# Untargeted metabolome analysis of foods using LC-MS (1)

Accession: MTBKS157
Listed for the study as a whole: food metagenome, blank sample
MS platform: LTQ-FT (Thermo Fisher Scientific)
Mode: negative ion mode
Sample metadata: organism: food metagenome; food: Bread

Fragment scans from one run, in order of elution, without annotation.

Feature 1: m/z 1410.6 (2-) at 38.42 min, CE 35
strong (>30%): 1389.2 1396.1
medium (5-30%): 784.4 785.4 1277.1 1286.3 1294.5 1303.8 1367.0 1375.3 1380.4 1387.4 1388.2 1390.1 1396.8 1989.0 1989.9
weak (<5%): 1035.0 1374.2 1378.8 1381.5 1394.8

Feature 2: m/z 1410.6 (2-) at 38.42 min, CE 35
strong (>30%): 1998.3
medium (5-30%): 1395.7

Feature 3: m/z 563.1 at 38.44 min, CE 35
strong (>30%): 383.2 443.2 473.2 503.2 545.2
medium (5-30%): 353.2 384.3 413.2 425.2 444.2 474.2 485.2 504.2 546.3
weak (<5%): 354.2 426.3 455.1 533.2

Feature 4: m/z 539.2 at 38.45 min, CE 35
strong (>30%): 439.2
medium (5-30%): 247.0 339.1
weak (<5%): 165.1 265.0 493.4

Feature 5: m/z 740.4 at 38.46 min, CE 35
strong (>30%): 384.3 497.4 537.4 722.4
medium (5-30%): 327.3 385.3 429.4 441.4 479.5 498.6 528.4 554.5 594.6 617.1 627.3 650.1 665.7 680.0 696.4 717.8 731.1
weak (<5%): 309.4

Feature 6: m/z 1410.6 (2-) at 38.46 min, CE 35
strong (>30%): 1395.8
medium (5-30%): 784.5 1260.0 1285.8 1380.6 1387.0 1387.7 1389.6 1966.5 1989.0 1990.1 1993.7 1998.2
weak (<5%): 802.4 1286.5 1352.2 1366.9 1375.3 1392.6 1799.1 1919.2 1929.3

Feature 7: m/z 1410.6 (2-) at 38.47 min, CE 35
strong (>30%): 1389.2 1396.0 1964.8
medium (5-30%): 784.3 802.3 1285.9 1358.3 1367.2 1380.1 1380.7 1387.1 1387.9 1389.8 1396.8 1989.0
weak (<5%): 1303.8 1327.5 1358.9 1368.2 1381.7 1991.1 1997.7

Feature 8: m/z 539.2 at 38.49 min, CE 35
strong (>30%): 439.2
medium (5-30%): 339.0
weak (<5%): 165.0 247.2 265.1 493.2

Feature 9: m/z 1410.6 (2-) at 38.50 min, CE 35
strong (>30%): 1367.3 1389.3 1396.2
medium (5-30%): 784.6 818.5 912.4 1013.0 1216.5 1269.5 1286.1 1300.8 1337.7 1358.4 1365.2 1374.0 1378.1 1380.1 1381.3 1387.6 1393.8 1940.3 1990.2

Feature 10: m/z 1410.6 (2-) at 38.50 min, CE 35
strong (>30%): 1389.2 1395.7
medium (5-30%): 784.5 1255.9 1285.6 1304.3 1367.3 1380.5 1384.0 1387.5 1392.1 1396.4 1498.6 1813.7 1973.0 1995.7
weak (<5%): 573.6 1294.3 1349.7 1366.2 1393.2 1675.8

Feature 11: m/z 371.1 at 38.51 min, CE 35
strong (>30%): 249.1
medium (5-30%): 113.1 120.9 231.1 353.2
weak (<5%): 174.9 193.0 311.5

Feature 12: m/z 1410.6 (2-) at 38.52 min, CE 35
strong (>30%): 1905.7 1989.5
medium (5-30%): 784.4 989.7 1277.4 1356.2 1365.9 1380.6 1395.8
weak (<5%): 709.7 722.7 1138.9 1285.7 1320.0 1376.7 1386.1 1391.4 1995.2 1999.1

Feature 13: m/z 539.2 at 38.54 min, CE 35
strong (>30%): 439.2
medium (5-30%): 247.1 339.1
weak (<5%): 165.1 492.8

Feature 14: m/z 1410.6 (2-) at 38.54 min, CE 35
strong (>30%): 1365.9 1815.5 1927.4 1997.2
medium (5-30%): 1055.9 1291.5 1313.2 1329.3 1344.0 1347.5 1356.1 1366.6 1369.5 1383.2 1392.3 1395.6 1542.6 1726.9 1846.0 1900.2 1962.8 1998.6

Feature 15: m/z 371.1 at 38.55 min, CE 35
strong (>30%): 249.1
medium (5-30%): 231.0 353.3
weak (<5%): 113.0 121.0 174.9 325.1 334.9

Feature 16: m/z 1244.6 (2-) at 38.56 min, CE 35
strong (>30%): 1223.2
medium (5-30%): 1081.7 1103.6 1194.4 1200.9 1201.6 1208.1 1213.9 1214.8
weak (<5%): 1072.6 1088.6 1164.0 1182.9 1186.0 1191.8 1199.0 1205.0 1218.8 1220.8 1227.0 1229.9 1230.6

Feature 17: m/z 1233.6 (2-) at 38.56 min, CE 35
strong (>30%): 997.5 1170.0 1191.4 1192.1 1200.3 1201.1 1202.6 1207.8 1211.8 1215.7 1217.0
medium (5-30%): 754.5 1146.2 1183.2 1185.6 1190.4 1193.5 1195.1 1199.2 1203.5 1700.5 1995.9

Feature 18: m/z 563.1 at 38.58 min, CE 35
strong (>30%): 353.2 383.2 443.2 473.2 503.2
medium (5-30%): 413.2 425.2 485.1 545.2
weak (<5%): 365.1 437.2 444.3 455.2 463.2 474.3 527.2 533.3

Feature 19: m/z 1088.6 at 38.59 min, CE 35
strong (>30%): 1026.5 1044.5 1070.5
medium (5-30%): 983.6 1027.8 1046.5 1052.5 1066.1 1067.1 1071.6
weak (<5%): 742.6 939.4 988.1 1002.4 1014.6 1028.6 1040.7 1053.5 1057.1 1058.4 1065.4 1073.2

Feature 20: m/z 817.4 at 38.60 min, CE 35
strong (>30%): 773.4
medium (5-30%): 569.3 743.2 755.4 787.5 799.4
weak (<5%): 729.7 786.9 800.5

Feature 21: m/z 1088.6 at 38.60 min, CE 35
strong (>30%): 1027.6 1045.5 1070.7 1071.5
medium (5-30%): 884.6 1001.8 1023.4 1026.6 1029.5 1044.5 1047.5 1058.7 1059.5 1067.1 1072.6
weak (<5%): 742.8 743.6 939.8 983.7 984.5 1003.0 1053.4

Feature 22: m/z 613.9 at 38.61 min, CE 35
strong (>30%): 452.3 470.4 513.3 524.3 595.5 596.4 597.2 605.3
medium (5-30%): 226.1 227.4 297.1 358.3 413.4 451.5 453.2 455.2 500.5 514.5 559.2 576.4 599.5 604.4

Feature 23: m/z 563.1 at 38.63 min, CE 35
strong (>30%): 383.2 443.2 473.2
medium (5-30%): 353.2 413.2 455.2 485.3 503.2 545.3
weak (<5%): 425.2 515.2 527.4

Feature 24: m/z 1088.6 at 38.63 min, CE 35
strong (>30%): 1026.5 1044.5 1070.5
medium (5-30%): 742.6 983.4 1046.5 1052.6 1058.5 1066.0 1066.6 1071.4
weak (<5%): 597.3 884.4 939.4 970.1 1006.9 1014.4 1032.9 1053.8 1069.1 1073.1

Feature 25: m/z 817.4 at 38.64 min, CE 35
strong (>30%): 773.4
medium (5-30%): 569.4 743.5 755.5 787.3 799.4
weak (<5%): 729.5 781.5 798.8

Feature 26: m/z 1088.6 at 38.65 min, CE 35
strong (>30%): 1027.5 1044.6 1045.7 1071.5
medium (5-30%): 743.8 940.9 984.5 1003.5 1008.6 1028.9 1047.5 1066.8 1070.7 1072.5 1074.1
weak (<5%): 930.6 986.5 1002.2 1026.4 1050.9 1058.6 1067.6

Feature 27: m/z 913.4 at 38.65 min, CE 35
strong (>30%): 798.4 869.5
medium (5-30%): 512.1 530.3 710.5 754.3 851.7 882.5 891.2 895.4
weak (<5%): 398.0 470.3 529.3 556.4 574.3 580.1 652.4 682.2 685.3 780.2 877.5 883.3

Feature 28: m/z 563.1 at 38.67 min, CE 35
strong (>30%): 443.2 473.3
medium (5-30%): 353.1 383.1 413.3 455.3 485.1 503.3 545.2
weak (<5%): 395.3 425.2 444.3 487.3 515.2 527.3

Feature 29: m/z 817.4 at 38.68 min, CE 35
strong (>30%): 773.4
medium (5-30%): 569.3 755.4 799.5
weak (<5%): 729.4 743.5 787.4

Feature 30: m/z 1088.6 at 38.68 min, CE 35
strong (>30%): 1026.5 1044.5 1070.5
medium (5-30%): 742.3 983.4 1046.6 1052.6 1058.4 1065.5 1066.2 1071.4
weak (<5%): 700.1 939.5 996.5 1001.7 1027.5 1043.1 1053.5 1057.2 1066.9 1068.0 1073.4

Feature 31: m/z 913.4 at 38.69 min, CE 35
strong (>30%): 798.3 869.3
medium (5-30%): 512.3 529.5 530.3 710.4 754.4 851.4 895.4
weak (<5%): 398.2 415.2 517.3 574.3 625.4 638.2 658.4 685.1 790.0 832.3 867.9 890.9 891.7

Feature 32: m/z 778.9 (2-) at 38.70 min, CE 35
strong (>30%): 514.4 721.7 770.0
medium (5-30%): 354.3 456.9 469.2 505.4 515.1 572.3 712.6 749.4 756.8 761.4 914.4 1029.7 1070.5 1071.5
weak (<5%): 457.5 608.0 733.7 760.7 915.7

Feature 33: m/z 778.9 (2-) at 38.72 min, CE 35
strong (>30%): 514.5 721.7 770.0
medium (5-30%): 354.4 457.0 469.3 505.5 554.0 563.0 572.2 607.9 693.9 757.0 761.3 770.6 1070.5 1071.6 1426.6
weak (<5%): 355.4 451.4 713.1 733.7

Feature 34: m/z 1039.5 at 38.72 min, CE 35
strong (>30%): 924.4 1021.5
medium (5-30%): 517.3 656.2 657.5 674.4 730.5 877.4 907.5 958.0 1017.2
weak (<5%): 598.5 731.1 787.4 863.3 906.4 925.1 928.9 941.2 998.9 1002.6 1009.3

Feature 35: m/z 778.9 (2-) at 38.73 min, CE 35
strong (>30%): 514.5 721.7 770.1
medium (5-30%): 354.3 451.2 457.1 469.4 505.4 515.4 571.8 685.3 694.1 722.6 761.0 762.0 771.1 914.5 1070.5 1071.5 1072.6
weak (<5%): 1029.6 1426.7

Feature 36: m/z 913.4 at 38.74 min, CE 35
strong (>30%): 710.4 798.3 869.4
medium (5-30%): 398.2 512.3 529.3 530.3 754.5 831.6 894.7 895.3
weak (<5%): 358.4 556.5 574.2 685.3 715.4 717.3 780.4 851.5 868.2 881.8 891.3

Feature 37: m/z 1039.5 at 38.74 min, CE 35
strong (>30%): 924.6 925.5
medium (5-30%): 658.5 674.4 675.4 907.5 908.5 1009.4 1021.7 1022.5
weak (<5%): 517.3 609.7 656.6 657.4 730.9 731.6 789.0 808.4 858.6 920.9 974.4 1018.2

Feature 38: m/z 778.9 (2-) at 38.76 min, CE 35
strong (>30%): 514.3 721.7 770.2 1070.5
medium (5-30%): 354.4 451.3 457.3 469.4 505.4 515.1 572.1 684.9 694.2 697.5 756.6 760.2 761.3 914.6 1026.4 1029.4 1071.6 1427.5

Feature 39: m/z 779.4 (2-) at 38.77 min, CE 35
strong (>30%): 514.6 721.7 770.1
medium (5-30%): 354.3 457.3 469.4 505.3 572.2 607.9 694.2 722.6 748.4 757.2 761.0 761.6 1070.5 1071.5
weak (<5%): 505.9 691.3 1072.6 1426.7 1444.9

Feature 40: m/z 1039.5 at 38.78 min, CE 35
strong (>30%): 924.6 1021.5
medium (5-30%): 674.4 730.6 906.5 907.5 924.0 1017.4
weak (<5%): 517.4 647.3 656.4 657.4 787.6 877.2 927.3 949.1 957.9 984.6 994.1 1008.5 1009.8

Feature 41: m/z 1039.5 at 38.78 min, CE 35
strong (>30%): 924.6 925.5 1022.2
medium (5-30%): 517.1 633.5 657.4 674.4 675.4 731.5 788.6 907.6 908.3 995.3 1018.1 1021.3 1022.8
weak (<5%): 518.5 647.4 658.3 730.7 955.8 1009.5

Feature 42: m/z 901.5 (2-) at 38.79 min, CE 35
strong (>30%): 811.5 820.5 847.4
medium (5-30%): 671.0 679.9 802.4 832.4 838.4 856.4 862.5 883.4 886.6 1045.4
weak (<5%): 706.9 716.1 793.5 823.5 841.5 853.4 857.2 871.8 879.9

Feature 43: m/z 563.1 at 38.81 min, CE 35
strong (>30%): 443.2 473.2
medium (5-30%): 353.2 354.2 383.2 413.2 444.1 455.2 474.2 485.2 503.2 545.2
weak (<5%): 384.2 395.2 425.2 487.3 504.3 527.2 546.4

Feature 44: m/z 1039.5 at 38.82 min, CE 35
strong (>30%): 924.5 1021.4
medium (5-30%): 517.3 674.4 730.5
weak (<5%): 656.4 657.5 769.9 787.4 863.3 907.4 934.8 949.1 958.2 975.3 994.3 1017.2

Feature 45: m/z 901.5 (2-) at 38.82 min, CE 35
strong (>30%): 811.5 820.5 847.5 856.5
medium (5-30%): 832.4 848.3 862.6 871.4 874.6 883.3
weak (<5%): 671.2 679.8 739.2 760.9 802.2 812.1 821.4 838.5 841.4 853.3 872.3 1045.6

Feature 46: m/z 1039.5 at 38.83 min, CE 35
strong (>30%): 924.9 925.6 1022.4
medium (5-30%): 518.4 657.5 675.4 716.5 730.6 876.3 895.2 907.3 908.6 959.6 1009.4 1017.0
weak (<5%): 931.1 942.3 995.1 1000.6 1021.3 1023.3 1024.0

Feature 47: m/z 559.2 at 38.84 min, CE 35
strong (>30%): 499.3 517.3
medium (5-30%): 175.1 337.2 514.3 536.8
weak (<5%): 193.1 217.1 246.9 248.2 319.2 336.6 386.1 439.2 461.4 468.4 513.4 515.3 521.2 524.4 526.3 541.7

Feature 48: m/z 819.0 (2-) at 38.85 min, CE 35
strong (>30%): 797.2
weak (<5%): 788.7 912.4 956.5

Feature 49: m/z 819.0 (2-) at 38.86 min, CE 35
strong (>30%): 797.2
medium (5-30%): 798.1
weak (<5%): 788.4 810.1 912.5 956.4

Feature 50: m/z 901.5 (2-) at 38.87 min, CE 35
strong (>30%): 811.6 820.7 847.7 856.7
medium (5-30%): 671.2 680.0 838.6 862.7 871.4 883.8
weak (<5%): 802.6 832.5 833.1 841.4 848.5 853.7 868.6 872.1 879.7 886.4 887.5 1045.7

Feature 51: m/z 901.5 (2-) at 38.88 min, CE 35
strong (>30%): 811.4 820.5 847.5 856.5
medium (5-30%): 680.0 832.4 838.5 862.5 871.6 883.5
weak (<5%): 671.1 716.0 841.7 848.3 853.6 857.4 868.4 877.7 879.4 886.8 1342.6 1623.8

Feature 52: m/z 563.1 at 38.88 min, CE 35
strong (>30%): 443.2 473.2
medium (5-30%): 353.2 354.2 383.2 384.2 413.2 444.2 474.2 485.2 503.2 504.2 545.2 546.2
weak (<5%): 425.2 437.1 445.2 455.2 456.3 486.3 515.3 527.3

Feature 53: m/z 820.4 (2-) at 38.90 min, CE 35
strong (>30%): 671.1 680.1 798.0 802.6
medium (5-30%): 559.4 655.9 662.1 796.4 797.1 798.7 811.4 1045.6 1046.6
weak (<5%): 522.6 529.7 579.8 656.6 787.7 803.5

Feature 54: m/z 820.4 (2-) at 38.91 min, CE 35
strong (>30%): 670.9 680.0 797.7 802.4
medium (5-30%): 796.6 798.8 803.0 1045.6
weak (<5%): 522.5 559.3 656.0 662.0 671.5 788.9 810.6 811.5 957.6

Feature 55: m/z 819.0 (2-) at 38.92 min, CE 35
strong (>30%): 797.2
weak (<5%): 787.9 810.1 912.5 956.5

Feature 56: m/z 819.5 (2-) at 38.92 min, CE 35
strong (>30%): 797.3
medium (5-30%): 798.1
weak (<5%): 788.7 810.3 912.4 956.5 957.5

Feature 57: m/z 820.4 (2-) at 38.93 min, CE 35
strong (>30%): 671.2 680.2 802.7 811.4
medium (5-30%): 559.2 672.0 681.0 796.5 797.3 798.7 803.5 812.1 1045.6 1046.6
weak (<5%): 522.7 580.1 655.9 656.6 662.2

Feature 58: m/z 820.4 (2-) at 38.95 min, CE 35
strong (>30%): 670.9 680.0 797.5 798.3 802.5
medium (5-30%): 529.9 655.9 662.2 671.6 788.7 796.6 810.7 811.5 1045.5
weak (<5%): 522.6 559.3 665.0 787.5 956.5 957.5 1046.6 1360.6

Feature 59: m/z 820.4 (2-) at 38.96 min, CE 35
strong (>30%): 671.1 680.1 802.6
medium (5-30%): 559.3 656.1 662.2 796.7 798.2 811.5 1045.6 1046.7
weak (<5%): 522.5 530.0 665.1 790.4 803.6 1342.7

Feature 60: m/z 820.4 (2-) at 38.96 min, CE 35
strong (>30%): 671.3 680.2 802.7 811.6
medium (5-30%): 656.2 662.2 681.0 796.7 798.6 803.5 1045.6 1046.6
weak (<5%): 522.6 559.2 797.6 1047.7
